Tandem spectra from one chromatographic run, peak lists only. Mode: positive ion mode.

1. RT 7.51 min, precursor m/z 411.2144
Strong (25-100%) | 411.2142
Weak (0-25%) | 408.3628 391.7471 371.2357 364.7945 363.2053 355.6562 352.3535 342.1074 226.2629 212.0646 185.0616 142.9363 99.1155

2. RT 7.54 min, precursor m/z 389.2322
Strong (25-100%) | 309.2758
Weak (0-25%) | 389.2370 387.2766 311.2758 310.6693 310.2853 309.8499 222.0603 195.1393 176.8629 175.1091 167.0335 132.0661 121.1000

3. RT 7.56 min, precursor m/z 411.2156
Strong (25-100%) | 411.2156
Weak (0-25%) | 393.3108 371.2090 364.3201 352.3610 341.2329 331.2559 284.2208 195.1198 146.9355 142.9392 113.1281 101.0726 101.0586

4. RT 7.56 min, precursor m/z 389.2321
Strong (25-100%) | 309.2764
Weak (0-25%) | 387.2431 359.1364 328.1083 314.8953 310.2782 309.3147 300.2635 297.2226 177.1141 151.0362 80.9454

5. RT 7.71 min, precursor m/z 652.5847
Strong (25-100%) | 328.3228 325.2733
Weak (0-25%) | 329.3246 326.2754 311.2941

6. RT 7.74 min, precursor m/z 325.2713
Strong (25-100%) | 325.2747
Weak (0-25%) | 323.2580 322.3901 311.2912 310.3025 282.2435 264.9788 263.2309 228.0968 222.1434 202.8595 177.0401 133.0847 95.0823

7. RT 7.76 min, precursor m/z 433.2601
Strong (25-100%) | 354.3062 353.3036
Weak (0-25%) | 417.3749 416.2588 413.4771 410.2719 362.8685 355.3134 354.6871 354.3549 353.3470 309.2751 292.8724 261.9874

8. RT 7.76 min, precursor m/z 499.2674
Strong (25-100%) | 499.2694
Weak (0-25%) | 497.4560 465.2589 455.2455 419.3672 402.8062 399.3266 358.2218 254.2445 195.1210 181.1210 142.9394 133.0878 89.0609

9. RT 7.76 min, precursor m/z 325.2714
Strong (25-100%) | 325.2710
Weak (0-25%) | 311.3496 304.2798 303.9159 296.3221 269.0849 267.2716 267.1611 245.2296 236.0982 183.1870 139.1519 133.0870 80.0198

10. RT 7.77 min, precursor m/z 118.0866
Strong (25-100%) | 118.0872
Weak (0-25%) | 116.3779 99.9466

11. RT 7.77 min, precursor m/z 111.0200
Strong (25-100%) | 109.0197 100.0142 99.0246 91.0076 87.0036 79.9949

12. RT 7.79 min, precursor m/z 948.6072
Strong (25-100%) | 477.2862 397.3287
Weak (0-25%) | 873.6011 868.6028 499.2657 493.2461 479.2873 478.2902 398.3322 375.3469

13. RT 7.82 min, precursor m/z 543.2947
Strong (25-100%) | 543.2916
Weak (0-25%) | 541.2831 540.3341 515.3583 500.2796 499.2635 464.4006 463.3987 423.3547 315.2198 239.1491 178.1208 132.9906 89.0623

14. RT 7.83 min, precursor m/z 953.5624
Strong (25-100%) | 499.2668 397.3302
Weak (0-25%) | 875.6080 874.6107 873.5976 587.3165 501.2675 500.2719 498.1476 485.3792 477.2901 399.3327 398.3294 397.2276

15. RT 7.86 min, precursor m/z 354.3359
Strong (25-100%) | 354.3325 331.2947
Weak (0-25%) | 352.3275 337.3404 335.3170 333.2961 332.3063 275.2735 201.1669 137.1353 121.0672 112.1239 97.1090 95.0454

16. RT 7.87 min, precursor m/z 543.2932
Strong (25-100%) | 543.2944
Weak (0-25%) | 465.4076 464.4041 463.4022 463.3305 439.3434 423.3423 375.2842 331.2561 239.1525 177.1126 133.0866 113.1303 89.0576

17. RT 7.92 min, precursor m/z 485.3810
Strong (25-100%) | 485.3812
Weak (0-25%) | 483.0317 465.4129 444.1869 443.1945 402.8937 361.2379 326.2313 322.2436 249.2555 232.1286 205.0910 116.9855 89.0553

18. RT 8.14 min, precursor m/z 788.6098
Strong (25-100%) | 788.6089 707.5122 706.5133 705.5096
Weak (0-25%) | 771.5737 720.3964 719.3998 711.3326 662.4936 265.1668 177.1173 133.1147 133.0883 83.0879

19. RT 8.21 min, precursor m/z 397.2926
Strong (25-100%) | 397.2942
Weak (0-25%) | 395.3047 395.2164 382.8044 357.1390 354.3681 353.3509 352.3523 316.0572 296.2960 262.9795 184.8860 168.0346 158.9632

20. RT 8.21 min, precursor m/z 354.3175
Strong (25-100%) | 348.2165 332.2949 331.3023 313.2970 285.2744 258.8660 254.2869 218.9185 135.0806 131.0902 117.0673 107.0505 103.0610 90.9754

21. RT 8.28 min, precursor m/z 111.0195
Strong (25-100%) | 109.5143 108.5175 100.5058 99.5106 98.5128 97.0091
Weak (0-25%) | 98.4891 89.6509 88.0021

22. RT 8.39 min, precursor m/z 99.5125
Strong (25-100%) | 88.0059

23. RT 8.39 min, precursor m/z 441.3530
Strong (25-100%) | 441.3560 439.4252 240.2334
Weak (0-25%) | 439.5006 439.3394 284.7874 257.2585 242.2422 241.2348 240.3013 239.2447 165.1606 149.0565 109.0985

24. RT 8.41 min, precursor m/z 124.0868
Strong (25-100%) | 124.0869 75.7792

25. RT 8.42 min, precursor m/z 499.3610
Strong (25-100%) | 499.3599 439.2442 394.4043
Weak (0-25%) | 496.5828 459.3216 419.3753 413.1939 402.1120 377.7219 367.0306 349.1777 170.1516 170.0194 167.0361

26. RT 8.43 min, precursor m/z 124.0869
Strong (25-100%) | 124.0872
Weak (0-25%) | 119.9934

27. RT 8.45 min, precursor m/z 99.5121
Strong (25-100%) | 99.5084 97.0117 83.9836 80.6576
Weak (0-25%) | 80.2386

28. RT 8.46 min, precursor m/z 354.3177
Strong (25-100%) | 354.3167 332.3060 331.3019 320.8995 312.3203 296.3013 216.9209 197.1745 173.1965 147.1042 135.0804 130.0746 113.0795 111.0612

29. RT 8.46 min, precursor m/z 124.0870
Strong (25-100%) | 124.0872
Weak (0-25%) | 115.9664

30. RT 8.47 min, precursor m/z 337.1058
Strong (25-100%) | 337.1055 258.8625
Weak (0-25%) | 333.6663 310.1683 305.0881 296.1729 190.9025 188.9136 154.1105 152.0959 142.9339 140.9751 111.1157

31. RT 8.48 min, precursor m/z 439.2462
Strong (25-100%) | 439.2468 142.9371
Weak (0-25%) | 437.2468 423.2233 411.4785 408.4154 376.0240 373.7645 332.8101 280.8194 265.2474 184.8884 116.9705 107.9657

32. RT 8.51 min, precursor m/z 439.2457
Strong (25-100%) | 439.2479
Weak (0-25%) | 437.7372 437.1967 418.2401 399.1674 397.3187 375.7385 313.3027 247.9516 244.2199 225.0982 198.1926 142.9380 89.0590

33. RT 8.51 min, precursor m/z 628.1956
Strong (25-100%) | 626.4571 445.1370 364.2818 355.0740 353.2235 344.7784 343.0052 285.0161 267.0017 255.1528 230.8703 226.0387 223.0623 150.0435

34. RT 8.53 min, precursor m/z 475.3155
Strong (25-100%) | 475.3124
Weak (0-25%) | 473.3331 472.3604 455.3505 435.2408 420.3466 413.3189 372.2360 327.7193 239.1194 236.1040 215.1064 202.2199 171.1540

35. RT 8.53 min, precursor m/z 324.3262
Strong (25-100%) | 324.3258 285.2782
Weak (0-25%) | 303.2892 285.3445 284.2961 279.9114 267.2628 256.9691 233.9068 212.1572 177.1616 123.1188 111.1114 109.1047

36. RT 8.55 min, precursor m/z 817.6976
Strong (25-100%) | 420.3443
Weak (0-25%) | 422.3484 421.3466 162.9108

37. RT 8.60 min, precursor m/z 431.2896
Strong (25-100%) | 431.2909 366.2008 283.2632 226.9505 158.9631
Weak (0-25%) | 429.3141 413.2505 349.9285 247.1259 219.1196 217.8853 203.0463 190.9053 164.9819

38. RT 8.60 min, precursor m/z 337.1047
Strong (25-100%) | 337.1039
Weak (0-25%) | 334.0078 316.9200 309.1294 290.2179 237.9651 218.8695 191.9808 184.8940 168.1350 142.9363 105.0320 90.9753 80.9472

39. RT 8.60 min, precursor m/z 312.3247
Strong (25-100%) | 312.3268 274.8746 255.1434 209.1163 191.8927 131.0878 125.9808
Weak (0-25%) | 270.2895 244.9898 166.9513

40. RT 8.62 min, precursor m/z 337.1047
Strong (25-100%) | 337.1039 315.9191 308.9232 295.1663 293.1138 292.6783 280.9659 279.8174 278.8738 277.9881 257.0107 218.8665 192.9875 190.9080

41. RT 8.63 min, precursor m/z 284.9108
Strong (25-100%) | 283.2798 279.9044 261.9293 261.8890 251.9178 238.8782 235.9118 232.8652 230.8703 220.8739 215.8857 202.8624 155.0423 115.9578

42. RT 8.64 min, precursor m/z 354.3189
Strong (25-100%) | 354.3175 331.3031 313.2958 131.0880
Weak (0-25%) | 349.3139 332.3062 314.2909 113.0791 103.0539 99.0596 95.0184 87.0240 77.0027 75.0270

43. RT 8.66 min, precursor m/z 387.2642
Strong (25-100%) | 387.2635
Weak (0-25%) | 385.2923 368.2822 345.3034 330.3344 324.8043 320.8574 281.9001 211.0443 202.8994 184.8970 178.8808 161.0782 151.1024

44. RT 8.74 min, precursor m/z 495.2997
Strong (25-100%) | 495.2987
Weak (0-25%) | 493.4159 493.3447 489.5332 454.4669 453.4345 342.7771 255.2492 243.2412 226.2143 190.9218 184.8829 174.1581 170.1546

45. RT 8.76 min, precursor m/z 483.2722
Strong (25-100%) | 483.2729
Weak (0-25%) | 481.3512 463.4037 447.3895 442.2158 435.3780 406.3889 395.2214 380.3964 329.1318 313.8133 189.0147 142.9382 133.0870

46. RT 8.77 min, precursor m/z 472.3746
Strong (25-100%) | 472.3780
Weak (0-25%) | 424.7336 336.9243 331.8966 303.1364 284.8111 233.8978 213.0095 210.1986 171.1541 170.1543 164.9078 155.0448 137.0073

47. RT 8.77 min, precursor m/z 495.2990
Strong (25-100%) | 495.2949 493.2281 474.9957 382.3414 358.3307 334.8221 324.2953 318.8091 311.1250 287.2699 254.2551 226.2181 181.1370 133.0893

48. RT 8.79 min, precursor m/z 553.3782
Strong (25-100%) | 553.3809 173.1548
Weak (0-25%) | 550.8065 537.4875 527.9857 483.2797 403.7603 272.1932 263.8053 209.9077 197.1189 117.0909 115.1159 95.0106

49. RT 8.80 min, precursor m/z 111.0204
Strong (25-100%) | 111.0215 109.0172 107.0114 106.0125 101.0087 100.0162 97.0094 91.0076
Weak (0-25%) | 108.8993 106.0634 100.0380 99.9247 88.0656

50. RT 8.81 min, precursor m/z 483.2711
Strong (25-100%) | 483.2717
Weak (0-25%) | 464.6929 461.7108 454.6852 453.4102 403.3769 380.3965 297.2844 292.1176 282.2882 242.8476 241.2331 222.1078 151.1047

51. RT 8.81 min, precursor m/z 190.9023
Strong (25-100%) | 149.0759 132.9586 108.0545

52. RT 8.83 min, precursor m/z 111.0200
Strong (25-100%) | 109.0184 108.8661 100.0161 91.0095
Weak (0-25%) | 109.0487 108.8474

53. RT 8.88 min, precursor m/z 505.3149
Strong (25-100%) | 505.3124 426.3611 425.3604
Weak (0-25%) | 491.4274 489.8101 468.3811 427.3843 426.3965 425.4602 370.0608 311.2884 214.8354 201.1129 197.0797

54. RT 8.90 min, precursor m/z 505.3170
Strong (25-100%) | 505.3179 491.4270 425.3601
Weak (0-25%) | 492.4316 427.3591 426.4125 426.3657 426.3165 341.3365 286.2729 239.1486 184.8859 133.0863 110.1038

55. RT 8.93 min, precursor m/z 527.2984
Strong (25-100%) | 527.2990
Weak (0-25%) | 524.5959 519.3826 489.7527 469.3926 447.4126 447.3373 356.8757 292.0596 243.1728 237.7963 190.9002 90.9753 87.0462

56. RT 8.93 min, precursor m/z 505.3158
Strong (25-100%) | 505.3203 491.4281 425.3596
Weak (0-25%) | 427.3649 426.4302 426.3615 425.4435 385.3636 367.2438 291.9067 268.1593 224.0227 184.8900 133.0829

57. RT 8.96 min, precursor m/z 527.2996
Strong (25-100%) | 527.2961
Weak (0-25%) | 525.4169 524.6106 506.9178 489.8365 487.3615 447.4108 440.7830 427.3597 371.8834 302.1991 272.2769 184.8967 124.0825

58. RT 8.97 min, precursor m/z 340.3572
Strong (25-100%) | 340.3595 338.3438
Weak (0-25%) | 314.6662 301.8883 297.2974 296.2961 266.2520 257.9264 226.1076 218.0586 209.1998 165.1582 100.0778 95.0881

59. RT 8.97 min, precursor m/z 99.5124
Strong (25-100%) | 99.5142 98.0064 88.0060

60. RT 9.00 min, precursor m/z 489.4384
Strong (25-100%) | 489.4368 449.3746 448.3754
Weak (0-25%) | 450.3928 449.4610 381.8064 350.8068 319.7967 313.1672 242.2160 218.8607 168.0423 90.9792 80.9454

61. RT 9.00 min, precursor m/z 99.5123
Strong (25-100%) | 82.9375

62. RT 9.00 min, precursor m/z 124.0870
Strong (25-100%) | 124.0875
Weak (0-25%) | 116.9683

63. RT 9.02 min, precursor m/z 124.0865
Strong (25-100%) | 124.0874
Weak (0-25%) | 104.1132

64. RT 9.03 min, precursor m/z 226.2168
Strong (25-100%) | 226.2165
Weak (0-25%) | 186.9760 185.0158 184.9807 182.9610 179.9762 177.9725 161.9704 158.9607 143.9603 140.9951 127.9769 107.1246 90.9868

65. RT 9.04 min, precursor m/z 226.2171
Strong (25-100%) | 226.2171
Weak (0-25%) | 202.9898 201.9742 195.2033 184.9887 184.9563 181.9701 179.0801 164.9125 143.9611 139.9903 116.9727 109.1007 98.9613

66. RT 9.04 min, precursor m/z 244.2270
Strong (25-100%) | 244.2282 226.2182 205.1282 204.9744 189.0012 162.9049 122.0777 90.9811

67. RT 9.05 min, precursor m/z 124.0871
Strong (25-100%) | 124.0871
Weak (0-25%) | 124.0386 123.0910 123.0439

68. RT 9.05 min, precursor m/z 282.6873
Strong (25-100%) | 281.1766 279.9121 251.9064 243.9673 241.1683 238.8800 216.9240 200.0306 195.9344 139.9997 130.9991 111.1158 109.0965 95.0843

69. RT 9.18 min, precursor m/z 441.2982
Strong (25-100%) | 441.3021
Weak (0-25%) | 439.3489 437.8127 380.2883 324.8114 316.1670 240.2340 238.0022 226.9545 226.2064 216.9183 185.0294 172.9875 107.9658

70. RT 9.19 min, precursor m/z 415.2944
Strong (25-100%) | 415.2924 413.4369 413.2812 355.2071 295.1018 288.8685 286.8111 249.8714 244.8936 184.8891 184.8860 127.0924 104.0057 80.9473

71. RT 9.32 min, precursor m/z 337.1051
Strong (25-100%) | 337.1031 319.3099 301.1290 273.9494 268.9578 258.8627 226.9514 192.8716 190.9080 190.1343 149.1391 140.8525

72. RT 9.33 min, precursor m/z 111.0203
Strong (25-100%) | 106.0205 100.0142 99.9307 99.8810 97.0104 96.0054

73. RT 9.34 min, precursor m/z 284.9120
Strong (25-100%) | 279.9052 263.8934 261.9402 261.8932 258.8883 251.9054 243.8829 241.0387 240.8783 238.8831 174.8604 120.9798 115.9665 107.0876

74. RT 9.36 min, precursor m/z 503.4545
Strong (25-100%) | 503.4535
Weak (0-25%) | 501.3408 500.8011 434.3840 425.3739 278.8810 275.9375 252.8754 244.8441 192.9962 191.0293 165.9232 132.9955 125.1391

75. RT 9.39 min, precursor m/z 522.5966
Strong (25-100%) | 522.5984
Weak (0-25%) | 509.2179 506.3375 480.4151 429.7313 381.3371 358.2187 301.2710 227.2154 226.9493 219.0759 216.9225 190.8997 179.1735

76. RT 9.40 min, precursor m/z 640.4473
Strong (25-100%) | 640.4440 637.9620
Weak (0-25%) | 638.4674 633.0738 629.4552 418.5095 400.8423 371.1639 272.1992 214.1579 192.8995 175.1410 173.1564 99.0830

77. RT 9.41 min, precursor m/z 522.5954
Strong (25-100%) | 522.5980
Weak (0-25%) | 406.8227 392.7718 376.2289 353.2842 352.8011 339.2975 306.3159 303.1717 247.1671 226.9449 190.8987 186.8839 158.9659

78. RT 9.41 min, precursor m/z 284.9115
Strong (25-100%) | 280.9099 263.8919 261.8978 254.1478 240.2312 238.8767 235.9001 230.8618 228.8996 220.8680 215.8891 139.9835 80.9509
Weak (0-25%) | 165.0512

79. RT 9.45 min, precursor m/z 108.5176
Strong (25-100%) | 108.5180 86.5055

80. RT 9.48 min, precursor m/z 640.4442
Strong (25-100%) | 640.4437 632.4388 629.4377 554.4154 539.2653 405.2365 311.2169 311.1292 302.8106 284.8104 175.8969 173.1525 89.0574 80.9527

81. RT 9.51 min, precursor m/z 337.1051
Strong (25-100%) | 337.1080 258.8629
Weak (0-25%) | 335.2520 315.1004 303.2957 295.3546 272.9174 268.9612 249.0425 201.8558 194.9286 168.0424 151.1464 89.0573

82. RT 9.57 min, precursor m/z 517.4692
Strong (25-100%) | 517.4681
Weak (0-25%) | 515.3602 477.4087 476.4074 474.2639 470.8757 353.8031 323.1043 290.8312 283.2733 216.9474 215.1445 189.0339 109.0757

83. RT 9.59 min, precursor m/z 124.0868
Strong (25-100%) | 124.0878
Weak (0-25%) | 119.0329

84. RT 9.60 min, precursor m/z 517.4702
Strong (25-100%) | 517.4699 476.4053
Weak (0-25%) | 515.4193 515.3538 477.4820 477.4145 311.2901 309.8327 252.8719 226.9577 216.9300 184.8969 167.0671 126.0546

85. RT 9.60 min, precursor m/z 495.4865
Strong (25-100%) | 495.4831 454.4225 441.8735 336.8006 326.8783 313.3230 296.2980 285.2888 282.2766 267.2847 254.2467 226.2184 198.2342 158.9648

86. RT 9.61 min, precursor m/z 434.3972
Strong (25-100%) | 434.3976
Weak (0-25%) | 390.7768 309.2944 254.8709 209.1196 198.8591 195.0398 190.8947 188.9140 162.9042 158.9659 137.0914 115.9624 82.9467

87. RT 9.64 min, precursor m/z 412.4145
Strong (25-100%) | 412.4133 392.2278 389.2923 368.7965 355.2820 349.0110 326.7993 284.8181 256.9728 252.8751 216.9271 190.8997 180.9178 90.9792

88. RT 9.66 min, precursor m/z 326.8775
Strong (25-100%) | 325.2639 279.9705 279.9007 263.8860 256.9630 245.8868 215.8887 192.8750 191.0620 184.8887 158.9647 129.0857 116.9726 90.9754

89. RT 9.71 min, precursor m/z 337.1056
Strong (25-100%) | 337.1064 322.6617 252.8815 201.8558
Weak (0-25%) | 317.1788 295.1702 148.9329 114.0903

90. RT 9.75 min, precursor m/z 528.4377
Strong (25-100%) | 528.4369
Weak (0-25%) | 524.8253 479.9440 423.2564 360.2190 285.2679 248.1983 190.9011 172.0006 170.1908 158.9683 129.9864 96.9172 80.9580

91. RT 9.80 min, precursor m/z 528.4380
Strong (25-100%) | 528.4387
Weak (0-25%) | 485.8061 484.6631 446.7130 326.3213 321.8584 312.2956 243.9362 226.9813 226.9525 208.9123 191.9034 190.9017 186.8808

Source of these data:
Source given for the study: Homo sapiens
Acquired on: maXis
Study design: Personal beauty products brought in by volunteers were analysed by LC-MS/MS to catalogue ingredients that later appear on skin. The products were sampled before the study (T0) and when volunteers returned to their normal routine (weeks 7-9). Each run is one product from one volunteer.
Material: personal beauty product
Method: UPLC-Q-TOF maXis positive mode
Study: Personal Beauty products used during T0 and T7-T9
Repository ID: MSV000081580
